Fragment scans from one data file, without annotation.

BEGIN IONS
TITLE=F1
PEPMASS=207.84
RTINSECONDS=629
159.86 999
163.85 651
157.86 549
162.84 382
END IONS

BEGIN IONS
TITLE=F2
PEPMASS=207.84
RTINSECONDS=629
159.86 999
103.92 896
61.99 806
163.85 643
157.86 508
END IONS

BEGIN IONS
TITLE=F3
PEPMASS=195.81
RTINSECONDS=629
195.81 999
160.84 897
END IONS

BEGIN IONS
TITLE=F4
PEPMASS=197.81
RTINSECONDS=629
197.81 999
162.84 702
160.84 271
END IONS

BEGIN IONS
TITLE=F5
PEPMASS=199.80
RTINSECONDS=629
199.81 999
162.84 465
164.84 422
END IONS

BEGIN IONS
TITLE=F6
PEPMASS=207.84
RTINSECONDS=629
159.86 999
163.85 695
157.86 530
162.84 374
127.87 153
207.84 110
125.87 78
122.89 56
END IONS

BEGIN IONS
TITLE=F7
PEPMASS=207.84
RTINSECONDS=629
159.86 999
163.85 675
157.86 515
162.84 356
END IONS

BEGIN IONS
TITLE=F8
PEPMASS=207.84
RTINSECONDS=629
159.86 999
103.92 992
61.99 838
163.85 661
END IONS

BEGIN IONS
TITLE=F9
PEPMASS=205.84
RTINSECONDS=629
157.86 999
161.85 432
160.84 260
125.87 154
205.84 65
122.89 56
155.87 20
END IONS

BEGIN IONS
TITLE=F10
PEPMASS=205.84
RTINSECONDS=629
157.86 999
161.85 451
160.84 252
125.87 146
END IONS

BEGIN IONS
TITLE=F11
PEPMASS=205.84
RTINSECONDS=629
157.86 999
161.85 451
END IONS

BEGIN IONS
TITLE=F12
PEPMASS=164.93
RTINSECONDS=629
164.93 999
END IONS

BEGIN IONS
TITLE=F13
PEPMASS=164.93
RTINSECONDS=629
164.84 999
136.93 365
164.93 43
END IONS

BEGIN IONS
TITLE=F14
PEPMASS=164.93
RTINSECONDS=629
136.93 999
164.84 646
164.93 130
END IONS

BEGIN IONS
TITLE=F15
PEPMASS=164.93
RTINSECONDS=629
136.93 999
164.84 235
164.93 138
END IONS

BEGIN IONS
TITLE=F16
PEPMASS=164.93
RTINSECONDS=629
136.93 999
END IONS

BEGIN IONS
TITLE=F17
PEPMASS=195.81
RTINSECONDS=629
195.81 999
END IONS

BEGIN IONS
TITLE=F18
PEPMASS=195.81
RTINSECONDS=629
195.81 999
160.84 932
END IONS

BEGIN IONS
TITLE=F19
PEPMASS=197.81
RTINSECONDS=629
197.81 999
162.84 651
160.84 241
END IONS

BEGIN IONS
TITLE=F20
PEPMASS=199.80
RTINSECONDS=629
197.81 999
195.81 856
164.93 646
199.80 510
166.92 211
END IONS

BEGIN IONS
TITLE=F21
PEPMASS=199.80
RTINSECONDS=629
199.80 999
162.84 440
164.84 400
END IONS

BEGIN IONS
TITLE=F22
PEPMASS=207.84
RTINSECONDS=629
159.86 999
163.85 681
157.86 524
162.84 378
127.87 153
207.84 109
125.87 82
122.89 54
END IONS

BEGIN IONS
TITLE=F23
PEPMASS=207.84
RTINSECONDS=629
159.86 999
163.85 732
157.86 537
162.84 372
END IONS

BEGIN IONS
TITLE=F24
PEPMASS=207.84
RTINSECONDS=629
159.86 999
103.92 965
61.99 819
163.85 655
END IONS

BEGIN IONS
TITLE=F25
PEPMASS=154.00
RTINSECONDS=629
71.95 999
84.96 569
112.97 405
71.94 344
99.99 258
68.94 192
58.96 187
130.98 161
118.00 143
119.49 109
102.97 97
END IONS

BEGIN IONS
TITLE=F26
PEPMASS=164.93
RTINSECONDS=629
164.84 999
136.93 277
END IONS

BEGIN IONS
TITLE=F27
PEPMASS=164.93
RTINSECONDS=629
136.93 999
164.84 805
164.93 139
END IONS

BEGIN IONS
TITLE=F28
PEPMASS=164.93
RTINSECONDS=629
136.93 999
164.84 265
164.93 133
END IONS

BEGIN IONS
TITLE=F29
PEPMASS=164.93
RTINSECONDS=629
136.93 999
164.84 213
END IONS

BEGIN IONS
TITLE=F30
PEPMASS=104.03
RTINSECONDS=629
62.93 999
END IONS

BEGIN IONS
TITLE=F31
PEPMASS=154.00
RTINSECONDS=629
71.95 999
84.96 548
112.97 390
71.94 332
99.99 256
68.94 195
58.96 195
130.98 154
118.00 138
102.97 109
119.49 105
END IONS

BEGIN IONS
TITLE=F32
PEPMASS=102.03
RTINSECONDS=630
56.97 999
79.02 405
88.02 261
67.51 172
102.09 151
76.52 75
58.50 74
END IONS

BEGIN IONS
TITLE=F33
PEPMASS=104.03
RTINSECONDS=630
102.03 999
90.53 245
81.52 193
97.99 60
104.03 28
END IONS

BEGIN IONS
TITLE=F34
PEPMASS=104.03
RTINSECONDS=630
97.01 999
END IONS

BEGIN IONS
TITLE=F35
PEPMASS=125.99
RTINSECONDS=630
84.96 999
102.97 196
120.98 65
71.95 35
56.97 25
102.95 21
125.99 18
END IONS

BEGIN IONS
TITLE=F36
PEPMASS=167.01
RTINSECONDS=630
84.96 999
102.97 165
144.00 55
125.99 48
120.98 42
143.97 10
END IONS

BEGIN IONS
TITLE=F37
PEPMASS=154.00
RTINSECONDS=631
71.95 999
84.96 559
112.97 411
71.94 360
99.99 276
68.94 186
58.96 182
130.98 154
118.00 145
119.49 108
102.97 95
END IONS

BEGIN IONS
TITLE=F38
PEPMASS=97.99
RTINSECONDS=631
56.97 999
72.94 210
56.94 166
90.95 74
END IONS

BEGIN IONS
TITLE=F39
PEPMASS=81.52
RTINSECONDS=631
56.96 999
67.51 232
76.52 117
58.50 52
END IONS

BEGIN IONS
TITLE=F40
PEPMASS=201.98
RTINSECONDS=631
97.99 999
201.98 234
199.98 106
98.99 21
END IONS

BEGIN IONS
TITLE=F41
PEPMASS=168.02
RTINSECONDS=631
84.96 999
85.96 225
102.97 181
117.96 88
120.98 60
144.96 47
103.97 44
END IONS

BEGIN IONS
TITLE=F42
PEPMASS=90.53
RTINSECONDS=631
90.53 999
81.52 771
83.52 20
END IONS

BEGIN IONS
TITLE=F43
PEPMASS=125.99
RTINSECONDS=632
84.96 999
102.97 193
120.98 64
71.95 36
56.96 23
102.95 23
125.99 22
END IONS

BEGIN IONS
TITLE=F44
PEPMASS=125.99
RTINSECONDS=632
84.96 999
102.97 192
120.98 63
71.95 35
56.97 24
102.95 21
125.99 18
END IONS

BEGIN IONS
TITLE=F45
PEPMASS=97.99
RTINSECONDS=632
56.97 999
72.94 252
56.94 205
90.95 88
END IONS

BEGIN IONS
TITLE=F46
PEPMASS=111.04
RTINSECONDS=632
88.00 999
97.01 627
99.51 144
106.01 60
END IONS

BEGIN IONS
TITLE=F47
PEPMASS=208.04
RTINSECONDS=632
84.96 999
144.00 539
115.96 419
125.99 299
END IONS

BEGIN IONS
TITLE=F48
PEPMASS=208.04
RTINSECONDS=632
84.96 999
END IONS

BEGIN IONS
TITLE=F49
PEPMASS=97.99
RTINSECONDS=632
56.97 999
72.94 165
56.94 137
90.95 57
END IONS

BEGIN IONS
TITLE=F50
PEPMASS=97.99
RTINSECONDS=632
56.97 999
72.94 102
56.94 79
87.00 63
END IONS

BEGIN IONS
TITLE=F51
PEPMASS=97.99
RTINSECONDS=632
56.97 999
87.00 98
72.94 94
END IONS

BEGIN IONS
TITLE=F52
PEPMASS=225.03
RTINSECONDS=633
184.00 999
225.03 438
201.98 232
199.98 107
203.97 82
185.01 50
END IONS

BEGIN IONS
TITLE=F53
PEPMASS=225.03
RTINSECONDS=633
160.99 999
END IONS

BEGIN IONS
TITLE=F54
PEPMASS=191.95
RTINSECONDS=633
61.99 999
163.95 201
191.95 82
145.86 29
END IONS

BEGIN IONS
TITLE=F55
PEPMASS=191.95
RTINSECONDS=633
61.99 999
163.95 191
191.95 77
END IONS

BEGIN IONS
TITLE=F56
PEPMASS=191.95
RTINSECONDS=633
61.99 999
163.95 204
191.95 81
145.86 30
END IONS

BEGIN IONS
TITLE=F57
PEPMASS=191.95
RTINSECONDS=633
61.99 999
163.95 195
191.95 74
END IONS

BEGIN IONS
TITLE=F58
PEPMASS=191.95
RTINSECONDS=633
61.99 999
163.95 187
191.95 70
END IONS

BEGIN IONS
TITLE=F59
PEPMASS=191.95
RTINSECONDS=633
174.96 999
112.99 948
146.97 438
116.93 306
132.87 256
134.87 256
191.95 231
91.00 116
129.98 103
137.01 102
187.86 100
162.84 90
160.84 90
115.92 85
180.97 82
164.93 81
136.86 79
146.96 70
END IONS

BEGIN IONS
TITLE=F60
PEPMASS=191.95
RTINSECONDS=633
61.99 999
163.95 199
191.95 79
145.86 26
END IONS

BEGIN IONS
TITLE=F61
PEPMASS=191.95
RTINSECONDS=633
61.99 999
163.95 194
191.95 79
END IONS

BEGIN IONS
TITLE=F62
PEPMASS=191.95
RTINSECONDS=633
61.99 999
163.95 187
191.95 71
END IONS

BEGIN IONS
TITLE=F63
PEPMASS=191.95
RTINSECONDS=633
61.99 999
163.95 186
191.95 75
END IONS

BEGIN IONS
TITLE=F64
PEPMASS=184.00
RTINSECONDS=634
184.00 999
END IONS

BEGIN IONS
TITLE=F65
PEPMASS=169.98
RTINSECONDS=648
102.03 999
110.02 802
154.99 472
90.53 452
167.01 377
98.51 325
125.99 237
113.96 218
81.52 196
111.02 148
145.04 140
111.04 135
139.02 102
97.99 102
89.51 100
102.54 87
147.03 85
169.98 79
END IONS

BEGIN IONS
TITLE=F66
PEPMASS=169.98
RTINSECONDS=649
128.95 999
146.96 722
170.10 463
146.98 169
END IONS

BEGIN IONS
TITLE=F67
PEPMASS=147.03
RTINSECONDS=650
124.02 999
123.96 148
142.03 135
147.03 90
END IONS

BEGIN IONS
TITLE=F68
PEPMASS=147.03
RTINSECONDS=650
124.02 999
123.96 199
142.03 118
147.03 81
END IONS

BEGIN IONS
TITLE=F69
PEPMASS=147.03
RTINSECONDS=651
124.01 999
142.03 136
123.96 96
147.03 82
END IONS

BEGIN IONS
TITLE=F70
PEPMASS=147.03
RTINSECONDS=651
124.01 999
123.96 217
142.03 131
147.03 93
END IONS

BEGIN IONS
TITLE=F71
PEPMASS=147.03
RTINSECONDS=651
145.04 999
147.03 606
143.04 180
END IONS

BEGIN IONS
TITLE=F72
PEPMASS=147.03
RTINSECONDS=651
124.02 999
142.03 131
123.96 126
147.03 77
END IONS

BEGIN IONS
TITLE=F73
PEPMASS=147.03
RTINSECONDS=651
124.01 999
123.96 245
142.03 131
147.03 94
END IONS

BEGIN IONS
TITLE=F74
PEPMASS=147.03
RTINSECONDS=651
124.01 999
142.03 135
147.03 75
123.96 74
END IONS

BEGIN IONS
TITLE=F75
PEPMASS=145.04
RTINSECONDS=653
122.02 999
121.97 232
145.04 56
97.01 52
END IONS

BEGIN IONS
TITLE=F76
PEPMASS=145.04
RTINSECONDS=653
122.02 999
END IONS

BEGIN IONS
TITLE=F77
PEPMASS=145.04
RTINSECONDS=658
145.04 999
143.04 204
END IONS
